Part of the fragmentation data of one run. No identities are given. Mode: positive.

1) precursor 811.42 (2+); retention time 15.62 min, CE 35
strong (>30%): 680.24 736.75 737.44
medium (5-30%): 666.56 681.02 722.80 788.68 793.54 1165.45 1222.62

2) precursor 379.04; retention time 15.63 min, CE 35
strong (>30%): 309.96 310.95

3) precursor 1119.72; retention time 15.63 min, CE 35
strong (>30%): 361.24 932.55 939.30

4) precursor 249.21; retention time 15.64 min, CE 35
strong (>30%): 173.04
medium (5-30%): 101.07 115.18 117.10 132.28 175.16 189.21 191.16 193.25 231.00

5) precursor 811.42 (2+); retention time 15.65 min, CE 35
strong (>30%): 680.17 736.70
medium (5-30%): 666.13 680.95 722.70 737.44 788.28 794.04 1164.50 1165.55

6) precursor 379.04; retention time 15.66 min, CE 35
strong (>30%): 310.15 311.00

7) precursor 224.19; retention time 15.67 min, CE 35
strong (>30%): 178.19 183.08 206.00 207.17
medium (5-30%): 165.28 196.12 201.02 208.11 211.99 215.64

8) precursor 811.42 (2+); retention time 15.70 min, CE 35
strong (>30%): 680.14 736.97
medium (5-30%): 666.46 680.91 722.74 728.00 736.29 788.30 1164.46 1165.49

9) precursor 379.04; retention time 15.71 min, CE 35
strong (>30%): 310.00 310.97

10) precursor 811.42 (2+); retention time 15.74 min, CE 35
strong (>30%): 680.20 736.73
medium (5-30%): 666.50 680.91 722.95 737.42 788.45 793.67 1066.46 1165.53

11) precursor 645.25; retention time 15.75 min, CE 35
strong (>30%): 285.07 303.20 465.02 626.92
medium (5-30%): 267.11 321.00 433.27 436.03 483.23 586.00

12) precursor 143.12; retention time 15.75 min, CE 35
strong (>30%): 125.14
medium (5-30%): 97.26 102.18 122.58
weak (<5%): 71.27 115.32 131.30 134.27

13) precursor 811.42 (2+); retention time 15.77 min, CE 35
strong (>30%): 680.26 736.82
medium (5-30%): 666.12 681.00 722.79 737.53 788.52 793.65 1164.45 1165.55

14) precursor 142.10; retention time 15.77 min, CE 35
strong (>30%): 121.66
medium (5-30%): 98.11 114.29 124.17 125.19 130.54
weak (<5%): 60.44 97.35 133.30 139.25

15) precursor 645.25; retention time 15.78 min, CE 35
strong (>30%): 303.10 464.88 626.74
medium (5-30%): 267.28 285.19 417.31 436.02 483.03 620.54 632.59

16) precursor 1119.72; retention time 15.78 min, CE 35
strong (>30%): 642.28 1067.47
medium (5-30%): 791.03

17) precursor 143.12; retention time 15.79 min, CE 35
strong (>30%): 125.14
medium (5-30%): 97.23 102.26 122.74
weak (<5%): 115.28 122.06 134.44

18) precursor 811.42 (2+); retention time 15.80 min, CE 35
strong (>30%): 680.23 736.77
medium (5-30%): 666.23 680.93 723.18 737.57 788.43 1164.52 1165.49 1222.58

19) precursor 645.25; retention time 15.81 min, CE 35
strong (>30%): 285.26 303.18 465.07 627.17
medium (5-30%): 267.26 436.12 482.62 580.78 606.61 626.51

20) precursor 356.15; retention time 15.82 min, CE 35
strong (>30%): 310.66 320.76 333.75 338.20 339.07
medium (5-30%): 211.31 295.97 312.33 314.35 347.32

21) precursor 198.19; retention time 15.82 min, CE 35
strong (>30%): 69.27 81.26 83.19 93.30 95.31 97.40 107.30 111.29 121.30 181.21

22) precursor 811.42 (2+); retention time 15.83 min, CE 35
strong (>30%): 680.21 736.76
medium (5-30%): 666.21 680.90 723.06 737.46 788.48 793.68 1164.64 1165.53

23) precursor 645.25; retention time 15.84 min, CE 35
strong (>30%): 285.13 303.12 465.10 626.85
medium (5-30%): 259.52 267.15 436.19 464.35 584.36 633.15

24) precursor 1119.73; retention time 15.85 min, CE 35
strong (>30%): 415.42 675.89 957.26 1075.24

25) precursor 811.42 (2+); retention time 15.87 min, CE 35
strong (>30%): 680.46 736.79 737.48
medium (5-30%): 666.18 679.86 722.94 788.48 794.02 1066.49 1165.49

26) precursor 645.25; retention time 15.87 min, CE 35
strong (>30%): 303.20 464.98 626.86
medium (5-30%): 267.21 285.11 482.98 614.90 627.88
weak (<5%): 321.16 625.01

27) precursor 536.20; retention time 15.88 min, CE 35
strong (>30%): 288.21 450.23 492.20
medium (5-30%): 177.14 195.28 338.58 339.25 384.82 518.08 527.44

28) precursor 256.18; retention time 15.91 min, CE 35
strong (>30%): 239.05
medium (5-30%): 102.26 130.26 189.13 210.10 228.18 247.38
weak (<5%): 144.28 196.33 224.69

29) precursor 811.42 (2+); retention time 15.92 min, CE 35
strong (>30%): 680.23 736.72 737.40
medium (5-30%): 666.21 680.94 722.95 788.49 1164.56 1165.52 1222.52

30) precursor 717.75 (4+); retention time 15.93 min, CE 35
strong (>30%): 690.84 695.41 697.45 701.87 706.01 706.68 898.96
medium (5-30%): 680.76 704.49 922.95

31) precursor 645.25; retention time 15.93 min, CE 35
strong (>30%): 303.16 464.99 627.20
medium (5-30%): 267.22 285.17 482.93 563.50 614.97 626.46 628.76

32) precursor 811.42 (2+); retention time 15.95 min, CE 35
strong (>30%): 680.14 736.68 737.45
medium (5-30%): 666.20 680.91 722.79 788.34 788.99 793.60 1165.52

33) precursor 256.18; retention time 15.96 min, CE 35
strong (>30%): 239.19
medium (5-30%): 130.34 238.33
weak (<5%): 88.34 102.35 210.27 228.18 246.93

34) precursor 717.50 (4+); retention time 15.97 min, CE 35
strong (>30%): 690.65 695.04 697.58 701.45 702.07 704.27 706.08 880.07 893.52 898.86

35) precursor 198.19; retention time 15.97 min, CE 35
strong (>30%): 69.27 81.22 83.16 95.23 97.23 107.27 111.24 121.26 180.26 181.27

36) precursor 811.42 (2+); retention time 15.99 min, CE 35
strong (>30%): 680.49 736.75
medium (5-30%): 666.46 679.82 722.84 737.47 788.48 793.64 1066.43 1165.45

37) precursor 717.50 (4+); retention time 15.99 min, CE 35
strong (>30%): 697.56 701.52 702.16 704.41 706.17 899.35
medium (5-30%): 670.20 683.80 893.93 916.71

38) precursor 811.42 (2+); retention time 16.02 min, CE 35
strong (>30%): 680.18 736.76 737.45
medium (5-30%): 666.16 680.81 722.71 788.47 793.53 1164.56 1165.46

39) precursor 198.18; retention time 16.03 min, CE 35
strong (>30%): 69.35 81.19 83.23 93.28 95.34 97.21 107.33 114.33 121.18 181.25

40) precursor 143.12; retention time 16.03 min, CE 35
strong (>30%): 125.13
medium (5-30%): 97.33 102.24 122.45
weak (<5%): 115.23 134.10

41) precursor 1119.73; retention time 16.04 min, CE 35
strong (>30%): 601.70 1013.28
medium (5-30%): 745.35

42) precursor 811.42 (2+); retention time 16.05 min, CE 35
strong (>30%): 680.16 736.76 737.46
medium (5-30%): 666.54 680.87 723.20 788.45 1066.45 1164.67 1165.53

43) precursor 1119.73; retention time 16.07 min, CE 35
strong (>30%): 1101.50

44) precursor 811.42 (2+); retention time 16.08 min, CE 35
strong (>30%): 680.42 736.76
medium (5-30%): 666.16 679.74 722.90 737.54 788.49 1164.65 1165.56 1222.54

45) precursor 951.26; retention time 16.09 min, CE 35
strong (>30%): 333.49 495.30 521.37 706.65 819.33

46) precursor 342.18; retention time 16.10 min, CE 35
strong (>30%): 163.13 324.64
medium (5-30%): 117.20 162.51 274.07 323.20
weak (<5%): 180.21 332.89

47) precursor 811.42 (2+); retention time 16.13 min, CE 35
strong (>30%): 680.32 736.74 737.43
medium (5-30%): 666.46 723.00 788.49 1066.45 1164.48 1165.47 1222.45

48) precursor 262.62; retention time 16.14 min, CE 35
strong (>30%): 238.62
medium (5-30%): 229.84 239.25
weak (<5%): 216.17 253.58 254.25

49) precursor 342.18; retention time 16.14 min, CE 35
strong (>30%): 163.08 324.56
medium (5-30%): 117.24 162.46 274.01 323.19
weak (<5%): 332.80

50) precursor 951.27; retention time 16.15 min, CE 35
strong (>30%): 721.14 822.01

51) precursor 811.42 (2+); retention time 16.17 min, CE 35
strong (>30%): 680.19 736.77 737.47
medium (5-30%): 666.26 680.88 722.95 788.51 793.68 1164.63 1165.53

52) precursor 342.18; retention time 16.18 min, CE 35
strong (>30%): 117.21 163.09 324.71
medium (5-30%): 162.37 274.02 323.45 324.09 332.99
weak (<5%): 261.16 278.05

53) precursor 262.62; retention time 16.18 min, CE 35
strong (>30%): 238.67
medium (5-30%): 216.18 229.86
weak (<5%): 231.21 244.11 253.68 254.30

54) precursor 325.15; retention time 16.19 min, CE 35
strong (>30%): 268.14 269.24
weak (<5%): 212.22 282.17 307.04 315.81

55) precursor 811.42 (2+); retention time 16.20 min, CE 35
strong (>30%): 680.16 736.74
medium (5-30%): 666.14 681.02 722.66 737.42 788.27 793.26 1164.48 1165.48

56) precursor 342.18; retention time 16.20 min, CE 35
strong (>30%): 163.12 324.55
medium (5-30%): 117.16 162.42 274.11 323.57
weak (<5%): 180.23 296.99 322.89

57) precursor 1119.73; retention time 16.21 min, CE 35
strong (>30%): 939.22 987.28

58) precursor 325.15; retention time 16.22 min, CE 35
strong (>30%): 268.15 269.15
weak (<5%): 212.18 282.08

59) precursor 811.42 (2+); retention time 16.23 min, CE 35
strong (>30%): 680.18 736.70 737.40
medium (5-30%): 666.19 680.96 723.04 788.43 793.66 1164.61 1165.53

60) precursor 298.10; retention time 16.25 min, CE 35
strong (>30%): 136.17
medium (5-30%): 163.18
weak (<5%): 145.19

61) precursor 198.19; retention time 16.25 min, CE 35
strong (>30%): 69.38 81.29 83.29 93.26 95.26 97.25 107.31 121.31 180.04 181.24

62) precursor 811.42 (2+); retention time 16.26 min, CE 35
strong (>30%): 680.21 737.15
medium (5-30%): 666.16 681.05 722.63 736.49 788.53 1066.47 1164.55 1165.48

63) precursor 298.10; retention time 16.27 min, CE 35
strong (>30%): 136.17
medium (5-30%): 163.13
weak (<5%): 145.11

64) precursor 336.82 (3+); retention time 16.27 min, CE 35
strong (>30%): 321.62 432.36 446.18 455.22 455.86 469.36
medium (5-30%): 288.60 310.02 315.56 446.83

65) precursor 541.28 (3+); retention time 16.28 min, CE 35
strong (>30%): 736.51
medium (5-30%): 491.35 509.65 679.98
weak (<5%): 497.67 525.43 737.38

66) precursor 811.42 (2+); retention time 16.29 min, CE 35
strong (>30%): 680.32 736.93
medium (5-30%): 666.23 722.84 728.06 788.29 793.65 1066.46 1165.60 1222.50

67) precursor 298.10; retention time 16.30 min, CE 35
strong (>30%): 136.17
medium (5-30%): 163.14

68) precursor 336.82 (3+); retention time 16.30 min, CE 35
strong (>30%): 321.66 432.30 446.35 455.20 455.83 469.34
medium (5-30%): 297.99 309.94 315.61 460.36

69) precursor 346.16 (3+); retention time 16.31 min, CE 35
strong (>30%): 330.96 469.38
medium (5-30%): 307.35 437.35 446.38 460.16 460.82
weak (<5%): 297.96 313.34 319.36

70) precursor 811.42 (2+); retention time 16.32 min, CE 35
strong (>30%): 680.33 736.79
medium (5-30%): 666.25 722.92 737.48 788.25 793.56 1164.62 1165.49 1222.56

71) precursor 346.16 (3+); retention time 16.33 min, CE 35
strong (>30%): 330.97 469.38
medium (5-30%): 298.00 307.33 313.35 410.69 437.41 446.38 460.45
weak (<5%): 319.29

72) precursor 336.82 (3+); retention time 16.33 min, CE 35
strong (>30%): 321.59 432.39 446.32 455.37 469.14
medium (5-30%): 288.63 297.96 304.02 315.69 469.91

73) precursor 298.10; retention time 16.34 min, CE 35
strong (>30%): 136.15
medium (5-30%): 163.20
weak (<5%): 145.19 253.19

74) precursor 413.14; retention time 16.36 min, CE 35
strong (>30%): 281.12
medium (5-30%): 268.18
weak (<5%): 162.20

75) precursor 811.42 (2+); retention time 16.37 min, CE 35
strong (>30%): 680.59 736.89
medium (5-30%): 666.20 679.91 722.75 788.44 793.67 1066.51 1164.55 1165.58

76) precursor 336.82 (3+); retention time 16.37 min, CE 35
strong (>30%): 321.65 446.31 455.37 469.38
medium (5-30%): 288.71 298.01 315.51 432.16 432.77 460.15

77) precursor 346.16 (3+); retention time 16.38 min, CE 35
strong (>30%): 330.94 469.31
medium (5-30%): 297.98 307.31 313.33 446.32 460.14 460.86
weak (<5%): 410.67 437.27

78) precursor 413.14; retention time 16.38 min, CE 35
strong (>30%): 281.11
weak (<5%): 268.21

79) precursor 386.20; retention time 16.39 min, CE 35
strong (>30%): 258.68 295.08 368.66
medium (5-30%): 115.08 206.81 236.52 237.13 294.34 367.71 377.56

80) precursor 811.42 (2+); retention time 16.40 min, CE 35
strong (>30%): 680.24 736.74 737.46
medium (5-30%): 666.27 680.96 722.87 788.33 789.08 793.58 1165.53

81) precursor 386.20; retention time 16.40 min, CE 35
strong (>30%): 236.93 295.03 368.57
medium (5-30%): 115.09 206.62 258.05 258.84 294.33 367.93 377.31

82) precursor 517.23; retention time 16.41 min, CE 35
strong (>30%): 223.20 385.18
medium (5-30%): 241.15 355.30 435.74 463.12 473.45 499.19
weak (<5%): 205.33 367.24

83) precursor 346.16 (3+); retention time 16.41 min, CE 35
strong (>30%): 330.97 446.32 460.38 469.29
medium (5-30%): 297.98 307.24 313.32
weak (<5%): 396.66 410.61 437.61

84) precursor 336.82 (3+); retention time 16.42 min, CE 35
strong (>30%): 321.65 432.30 446.33 455.37 469.42
medium (5-30%): 288.66 298.02 315.63 433.01 460.40

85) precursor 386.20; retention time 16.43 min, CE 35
strong (>30%): 294.96 368.58
medium (5-30%): 115.20 206.34 207.07 236.97 258.42 259.02 294.18 367.83

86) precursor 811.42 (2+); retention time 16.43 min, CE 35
strong (>30%): 680.23 736.73 737.40
medium (5-30%): 666.18 681.01 722.79 788.33 793.60 1066.46 1165.49

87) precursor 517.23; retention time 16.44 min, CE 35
strong (>30%): 223.17 385.06
medium (5-30%): 205.32 355.00 356.16 367.22 445.05 499.12 508.33
weak (<5%): 471.29

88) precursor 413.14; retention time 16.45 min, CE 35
strong (>30%): 281.06
medium (5-30%): 268.22
weak (<5%): 161.98 344.85

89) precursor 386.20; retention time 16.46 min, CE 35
strong (>30%): 294.89
medium (5-30%): 115.20 206.78 223.32 224.31 237.01 258.83 368.20 368.92 377.45

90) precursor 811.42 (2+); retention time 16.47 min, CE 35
strong (>30%): 680.25 736.74 737.45
medium (5-30%): 666.21 680.95 722.72 788.42 793.67 1164.60 1165.49

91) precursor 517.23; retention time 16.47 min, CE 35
strong (>30%): 223.28 355.13 385.16 505.10 508.78
medium (5-30%): 336.84 427.29 464.14 486.31 499.13

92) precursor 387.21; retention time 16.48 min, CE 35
strong (>30%): 207.24 295.18 296.13 369.14
medium (5-30%): 163.09 224.16 259.99 327.45 369.98 378.01

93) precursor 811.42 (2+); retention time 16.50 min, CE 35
strong (>30%): 680.21 736.72 737.41
medium (5-30%): 666.54 680.92 722.81 788.36 793.58 1164.48 1165.57

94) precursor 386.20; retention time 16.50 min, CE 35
strong (>30%): 236.91 258.66 294.54 295.18 368.08 368.75
medium (5-30%): 115.05 223.19 224.29 289.90

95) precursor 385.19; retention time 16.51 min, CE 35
strong (>30%): 223.17 349.11
medium (5-30%): 145.23 205.19 241.17 289.10 307.05 331.13 367.12
weak (<5%): 183.06

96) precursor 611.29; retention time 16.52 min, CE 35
strong (>30%): 398.18 399.18 449.24 450.18 579.33
medium (5-30%): 195.13 367.39 397.20 438.15 448.20

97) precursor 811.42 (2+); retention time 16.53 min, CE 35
strong (>30%): 680.18 736.72 737.39
medium (5-30%): 666.21 680.97 722.94 788.33 793.93 1164.62 1165.56

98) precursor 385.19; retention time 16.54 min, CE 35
strong (>30%): 223.15 349.17
medium (5-30%): 145.21 183.16 205.25 271.29 289.22 331.17 366.55 367.26

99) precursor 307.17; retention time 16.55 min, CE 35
strong (>30%): 215.20 243.18
medium (5-30%): 262.19
weak (<5%): 289.16

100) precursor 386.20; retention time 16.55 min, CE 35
strong (>30%): 223.19 224.29 295.04 350.09 368.18
medium (5-30%): 236.84 290.28 308.33 332.17 377.32

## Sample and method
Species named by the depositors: Spinacia oleracea
Mass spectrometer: LTQ-FT (Thermo Fisher Scientific)
Run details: cultivar: Kanaji; organism: Spinacia oleracea; tissue: leaf
Study: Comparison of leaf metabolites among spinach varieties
